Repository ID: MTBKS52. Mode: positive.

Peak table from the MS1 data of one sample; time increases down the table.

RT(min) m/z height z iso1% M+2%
15.71 284.905 3.2e1 - - -
15.72 146.981 5.0e1 - - -
15.72 611.616 4.6e1 - - -
15.72 673.638 4.3e1 - - -
15.72 113.966 2.4e1 - - -
15.74 456.461 3.5e1 - - -
15.75 619.605 7.9e1 - - -
15.75 139.993 7.6e1 - - -
15.76 614.578 7.9e1 - - -
15.76 523.504 6.3e1 - - -
15.76 158.959 3.2e1 - - -
15.76 509.537 2.3e1 - - -
15.76 569.442 1.5e1 - - -
15.77 484.486 7.4e1 - - -
15.78 658.606 6.8e1 - - -
15.78 100.013 4.2e1 - - -
15.78 673.623 3.6e1 - - -
15.79 470.473 3.6e1 - - -
15.80 518.486 4.9e1 - - -
15.80 558.510 6.0e1 - - -
15.80 691.675 3.2e1 - - -
15.80 101.011 2.2e1 - - -
15.82 717.686 2.4e1 - - -
15.84 478.436 3.2e1 - - -
15.85 113.959 1.2e1 - - -
15.86 112.521 6.1e1 - - -
15.86 657.619 4.4e1 - - -
15.86 716.677 3.8e1 - - -
15.86 102.090 2.2e1 - - -
15.86 699.647 1.9e1 - - -
15.88 625.635 6.1e1 - - -
15.88 573.502 5.3e1 - - -
15.89 587.522 3.1e1 - - -
15.90 660.658 8.5e1 - - -
15.90 525.515 6.5e1 - - -
15.90 556.577 6.0e1 - - -
15.91 609.605 8.0e1 - - -
15.91 690.698 6.1e1 - - -
15.91 558.493 5.8e1 - - -
15.91 732.761 3.0e1 - - -
